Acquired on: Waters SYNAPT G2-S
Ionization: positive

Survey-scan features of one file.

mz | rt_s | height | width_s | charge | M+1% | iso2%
301.018 | 1264 | 5.2e2 | 18 | - | - | -
688.195 | 1267 | 6.8e2 | 10 | - | - | -
143.040 | 1267 | 5.4e2 | 5 | - | - | -
530.525 | 1270 | 4.5e2 | 6 | - | - | -
258.278 | 1273 | 3.7e2 | 27 | - | - | -
780.137 | 1276 | 4.6e2 | 11 | - | - | -
779.136 | 1278 | 4.9e2 | 8 | - | - | -
537.166 | 1280 | 4.7e2 | 6 | - | - | -
762.219 | 1281 | 6.0e2 | 7 | - | - | -
124.087 | 1283 | 3.8e2 | 26 | - | - | -
707.136 | 1284 | 5.8e2 | 9 | - | - | -
262.980 | 1286 | 4.5e2 | 9 | - | - | -
322.989 | 1287 | 4.8e2 | 37 | - | - | -
762.214 | 1288 | 7.7e2 | 15 | - | - | -
144.033 | 1290 | 4.4e2 | 8 | - | - | -
836.243 | 1292 | 5.2e2 | 8 | - | - | -
528.513 | 1293 | 3.8e2 | 28 | - | - | -
376.931 | 1296 | 4.0e2 | 12 | - | - | -
614.178 | 1296 | 3.8e2 | 12 | - | - | -
799.250 | 1297 | 1.1e3 | 10 | - | - | -
414.954 | 1298 | 4.1e2 | 14 | - | - | -
398.975 | 1298 | 3.7e2 | 16 | - | - | -
707.132 | 1300 | 7.2e2 | 4 | 1 | 15 | 47
782.144 | 1301 | 5.0e2 | 17 | - | - | -
401.216 | 1301 | 3.8e2 | 7 | - | - | -
257.969 | 1301 | 3.7e2 | 37 | - | - | -
230.244 | 1306 | 3.8e2 | 4 | - | - | -
226.011 | 1308 | 3.8e2 | 13 | - | - | -
124.087 | 1310 | 5.9e2 | 12 | - | - | -
801.244 | 1311 | 9.2e2 | 135 | - | - | -
356.069 | 1321 | 3.9e2 | 6 | - | - | -
439.171 | 1324 | 7.2e2 | 29 | 1 | 17 | -
242.984 | 1325 | 5.8e2 | 37 | - | - | -
278.952 | 1325 | 4.7e2 | 32 | - | - | -
360.958 | 1326 | 4.8e2 | 53 | - | - | -
181.170 | 1326 | 4.5e2 | 16 | - | - | -
423.198 | 1326 | 3.7e2 | 15 | - | - | -
570.595 | 1327 | 4.9e2 | 36 | - | - | -
708.132 | 1327 | 3.8e2 | 13 | - | - | -
241.273 | 1329 | 7.8e2 | 7 | - | - | -
